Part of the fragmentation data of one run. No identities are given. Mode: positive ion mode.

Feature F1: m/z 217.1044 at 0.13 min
98.9759  17; 155.0698  4; 157.0161  14; 217.1046  100

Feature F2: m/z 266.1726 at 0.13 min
115.0743  3; 136.1128  3; 149.0220  11; 150.0256  23; 164.9537  1; 165.0035  2; 192.9565  2; 266.1721  100

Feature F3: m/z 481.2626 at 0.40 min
136.9395  100; 202.9680  5; 218.9422  71; 234.9161  19; 284.9722  6; 300.9464  64; 316.9199  67; 382.9490  14; 398.9242  9; 481.2617  9

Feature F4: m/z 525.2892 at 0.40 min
112.8945  17; 114.8915  32; 136.9375  16; 165.9649  21; 262.9230  15; 278.8985  58; 360.9591  26; 442.9049  21; 443.9177  15; 525.2844  100

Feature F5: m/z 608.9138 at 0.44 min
136.9394  24; 166.9496  63; 218.9422  19; 316.9198  21; 330.9564  53; 346.9303  43; 428.9360  26; 510.9378  67; 526.9135  24; 608.9161  100

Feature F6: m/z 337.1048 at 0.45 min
112.8986  3; 136.9394  9; 138.9376  34; 140.9359  9; 172.9083  3; 178.8712  3; 236.9162  17; 238.9138  20; 255.0990  2; 337.1062  100

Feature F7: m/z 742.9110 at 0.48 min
218.9413  41; 283.0509  29; 300.9450  69; 316.9211  38; 382.9507  33; 464.9519  55; 480.9257  46; 562.9290  68; 578.9005  39; 742.9129  100

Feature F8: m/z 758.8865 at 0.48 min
218.9434  33; 300.9450  67; 316.9188  78; 398.9213  34; 480.9274  44; 496.8999  46; 562.9265  40; 578.9037  72; 660.9007  29; 758.8877  100

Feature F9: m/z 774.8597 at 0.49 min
218.9416  36; 234.9182  35; 316.9200  100; 398.9236  36; 496.9036  66; 578.9031  26; 594.8753  73; 676.8213  23; 744.8104  27; 774.8558  81

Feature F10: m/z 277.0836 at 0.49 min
81.0718  2; 96.9255  5; 112.8957  32; 115.0440  2; 157.0180  3; 157.0489  9; 168.1105  2; 203.0928  2; 241.1962  2; 277.0830  100

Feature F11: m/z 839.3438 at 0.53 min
425.1359  32; 453.1676  100; 839.3403  12

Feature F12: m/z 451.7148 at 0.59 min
107.0842  20; 119.0846  100; 135.0791  49; 231.1326  8; 391.9861  20; 415.3065  34; 416.3192  9; 417.3313  9; 435.3095  9; 435.3305  9

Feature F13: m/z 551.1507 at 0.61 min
453.1671  100

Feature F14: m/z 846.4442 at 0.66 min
119.0845  13; 135.0793  3; 281.1378  6; 415.2122  100; 432.2391  49; 846.4473  20

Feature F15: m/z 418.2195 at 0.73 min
91.0540  2; 119.0842  78; 120.0877  71; 121.0911  20; 122.0936  3; 134.0670  2; 135.0791  4; 136.0828  4; 137.0842  2; 418.2203  100

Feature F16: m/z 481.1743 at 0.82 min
153.0705  6; 287.1459  14; 347.1270  8; 401.2628  5; 421.2197  100; 425.1160  4; 428.3151  4; 439.2284  7; 463.3331  4; 464.3412  5

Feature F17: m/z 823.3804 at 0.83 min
409.1737  18; 437.1930  100; 455.1712  2; 823.3786  38

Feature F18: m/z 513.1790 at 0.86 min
233.0468  4; 245.0336  3; 289.0755  3; 319.0836  8; 379.1058  11; 437.1946  3; 453.1600  48; 471.1741  5; 496.3908  3; 513.1801  100

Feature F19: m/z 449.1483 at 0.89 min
83.0494  2; 163.0164  4; 260.9909  7; 337.0238  52; 389.3388  3; 393.0866  100; 403.3567  2; 413.3415  7; 431.3522  10; 449.1493  72

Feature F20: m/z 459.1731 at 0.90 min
83.0484  3; 119.0844  3; 227.0446  7; 283.1104  3; 287.0681  18; 301.1398  3; 331.1295  3; 343.1314  100; 399.1950  90; 459.1777  29

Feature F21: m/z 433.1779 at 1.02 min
119.0849  92; 120.0885  23; 135.0799  20; 136.0831  10; 281.1380  7; 282.1405  8; 351.0984  8; 392.1669  12; 416.2151  100; 433.1765  52

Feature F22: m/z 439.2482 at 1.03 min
111.0454  4; 119.0852  78; 133.0640  16; 261.1096  25; 305.1227  4; 385.3136  5; 403.3202  15; 421.3319  10; 422.3567  9; 439.2471  100

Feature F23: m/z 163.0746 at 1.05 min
51.0260  6; 53.0399  3; 77.0402  43; 105.0337  100; 163.0750  67

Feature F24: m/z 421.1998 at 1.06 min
146.9805  2; 256.9631  3; 256.9987  2; 321.1481  3; 326.0399  1; 338.9662  4; 357.3147  2; 403.3158  3; 403.3543  3; 421.1986  100

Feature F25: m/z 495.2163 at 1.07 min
105.1092  1; 124.9993  3; 184.0726  29; 185.0758  7; 389.3364  3; 417.3420  2; 435.1617  3; 435.1800  1; 477.3159  4; 495.2157  100

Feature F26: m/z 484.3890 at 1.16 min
88.1138  9; 177.1119  10; 327.2004  17; 403.3548  15; 413.3434  12; 421.3695  10; 431.3522  43; 449.3673  27; 467.3658  68; 484.3834  100

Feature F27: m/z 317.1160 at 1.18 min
196.9496  4; 236.2461  4; 246.2297  5; 256.9634  16; 274.2728  6; 274.9771  9; 281.2511  5; 282.2502  11; 300.2626  11; 317.1163  100

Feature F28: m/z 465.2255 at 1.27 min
133.0622  1; 271.0936  2; 392.1174  1; 405.1675  40; 429.3384  4; 430.3315  1; 447.3412  4; 448.2145  1; 448.3510  2; 465.2247  100

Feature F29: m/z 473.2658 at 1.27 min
59.0623  33; 335.2772  1; 353.2419  1; 402.3461  2; 413.3046  3; 413.3411  2; 437.3429  2; 455.3470  2; 456.2413  2; 473.2657  100

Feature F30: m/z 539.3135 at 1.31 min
104.1067  10; 320.1920  4; 455.1855  8; 473.2032  5; 502.3292  16; 503.3263  4; 503.4085  6; 509.7776  8; 521.4191  9; 539.3148  100

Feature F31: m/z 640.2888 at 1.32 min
203.0067  5; 262.0815  7; 483.2445  8; 499.2174  5; 537.1917  38; 542.3206  12; 558.2973  28; 580.2798  6; 582.2956  6; 640.2919  100

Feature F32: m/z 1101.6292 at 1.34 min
483.2437  1; 499.2239  1; 507.2451  1; 523.2216  3; 542.3183  2; 558.2945  16; 566.3199  2; 582.2958  16; 1085.6537  1; 1101.6292  100

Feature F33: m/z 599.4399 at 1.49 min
104.1069  22; 415.2547  1; 518.3251  1; 538.1942  1; 542.3246  1; 581.3553  2; 597.5095  1; 599.4413  100

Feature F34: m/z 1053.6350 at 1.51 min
475.2241  2; 499.2238  2; 518.3223  2; 534.2977  15; 542.3240  1; 558.2979  15; 1037.6526  1; 1053.6356  100

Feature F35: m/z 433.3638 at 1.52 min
119.0852  28; 120.0890  15; 135.0782  13; 136.0835  7; 245.0019  9; 397.3470  14; 415.3192  9; 415.3573  76; 416.2142  60; 433.3680  100

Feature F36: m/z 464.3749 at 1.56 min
135.0788  17; 163.1461  21; 187.1484  20; 205.1565  23; 223.1687  100; 411.3259  26; 429.3376  41; 447.1653  16; 447.3481  87; 464.3776  51

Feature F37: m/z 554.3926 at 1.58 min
104.1067  3; 184.0708  19; 478.3285  8; 496.3398  100; 554.3954  13

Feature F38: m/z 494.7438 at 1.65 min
184.0730  100; 327.2026  31; 374.9348  27; 431.1908  22; 435.1842  37; 441.3638  59; 450.2032  30; 459.3737  38; 477.3982  31; 478.3318  15

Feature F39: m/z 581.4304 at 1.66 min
56.0519  1; 71.0742  2; 86.0977  27; 198.0895  2; 510.3570  10; 525.1832  1; 579.5630  1; 581.4313  100

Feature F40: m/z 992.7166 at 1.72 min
184.0730  13; 478.3300  8; 479.3335  7; 496.3409  100; 497.3447  98; 599.4407  5; 600.4440  8; 989.4767  6

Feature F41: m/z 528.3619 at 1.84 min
104.1075  8; 184.0738  5; 339.2903  5; 425.2640  4; 469.2916  39; 478.3300  3; 487.2038  4; 498.7867  3; 504.3445  3; 528.3650  100

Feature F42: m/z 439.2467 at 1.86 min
135.0801  2; 263.1273  2; 318.1828  3; 319.1942  100; 337.2048  18; 379.2170  11; 379.2542  3; 439.2485  19

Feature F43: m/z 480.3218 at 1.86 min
104.1071  7; 124.9988  4; 181.0248  6; 184.0721  10; 240.0987  6; 308.2968  9; 339.2894  100; 419.2571  6; 462.2995  32; 480.3179  40

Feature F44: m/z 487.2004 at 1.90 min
157.0588  1; 219.0546  13; 353.1274  10; 428.2839  3; 444.2673  1; 469.4138  1; 487.2014  100

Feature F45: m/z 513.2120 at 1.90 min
184.0721  3; 185.0781  3; 250.9859  2; 457.1537  100; 495.3542  2; 513.2165  29

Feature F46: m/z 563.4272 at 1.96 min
104.1077  1; 247.1676  1; 283.1875  3; 339.2507  22; 447.1907  1; 503.2570  1; 504.2421  1; 563.4291  100

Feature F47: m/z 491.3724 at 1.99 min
183.0419  11; 211.1303  16; 229.0011  26; 379.1078  8; 403.3539  8; 413.3421  7; 431.3506  18; 435.1708  48; 435.2303  13; 491.3719  100

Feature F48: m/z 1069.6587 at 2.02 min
104.1074  1; 489.2401  2; 501.2380  1; 532.3399  2; 533.3390  1; 544.3401  1; 545.3349  1; 548.3125  11; 560.3115  11; 1069.6630  100

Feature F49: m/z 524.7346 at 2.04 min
104.1070  27; 184.0726  100; 185.0772  49; 186.0759  32; 465.1801  16; 488.4236  12; 504.3404  17; 506.3598  40; 506.4258  31; 507.4297  11

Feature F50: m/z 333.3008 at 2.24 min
69.0686  3; 89.0604  31; 133.0894  33; 149.0969  4; 151.0963  100; 169.0968  8; 284.2308  5; 291.1717  11; 302.2434  5; 316.2589  11

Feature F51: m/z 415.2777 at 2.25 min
119.0845  8; 295.1944  100; 313.2049  34; 331.2159  4; 355.2167  9; 355.2521  7; 373.2261  3; 415.2828  28

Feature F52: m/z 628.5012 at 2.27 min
89.0599  4; 133.0851  10; 177.1113  6; 221.1392  2; 265.1648  1; 371.2287  2; 415.2551  32; 546.3529  3; 611.4763  4; 628.5035  100

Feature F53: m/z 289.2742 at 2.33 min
69.0681  40; 71.0880  81; 107.0688  50; 191.1773  100; 227.1989  36; 272.2640  80

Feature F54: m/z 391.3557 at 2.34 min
71.0884  5; 149.0233  93; 167.0323  13; 235.1478  5; 237.1653  10; 279.1607  7; 321.2804  6; 331.0492  8; 331.1477  17; 391.3574  100

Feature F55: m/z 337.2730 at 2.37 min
59.0621  23; 81.0712  7; 85.1081  7; 109.1046  12; 207.2093  8; 216.9452  13; 277.2587  13; 319.2672  26; 320.2850  14; 337.2697  100

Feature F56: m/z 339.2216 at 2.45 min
79.0523  7; 121.1030  7; 123.1203  9; 137.1334  14; 256.9639  6; 261.2226  14; 279.2356  57; 307.2624  9; 321.2106  100; 321.2832  25

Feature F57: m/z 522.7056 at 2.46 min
104.1074  21; 125.0006  9; 184.0721  100; 403.2141  29; 463.2164  10; 501.3013  9; 501.3770  44; 504.3503  42; 504.4159  11; 505.4278  11

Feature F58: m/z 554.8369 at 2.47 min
104.1060  21; 105.1108  5; 162.9495  7; 184.0710  7; 203.0054  5; 504.2497  5; 506.2875  5; 538.3517  24; 547.3635  4; 554.8379  100

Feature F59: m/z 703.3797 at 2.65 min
184.0730  3; 643.3164  100; 661.3257  65; 662.2990  58; 703.3775  7

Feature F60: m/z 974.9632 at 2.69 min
581.2455  12; 637.3075  100; 638.3110  21; 654.3342  15; 655.3365  3; 659.2900  74; 660.2942  15; 966.4504  3; 966.9523  3; 974.9620  59

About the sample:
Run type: pooled QC
Data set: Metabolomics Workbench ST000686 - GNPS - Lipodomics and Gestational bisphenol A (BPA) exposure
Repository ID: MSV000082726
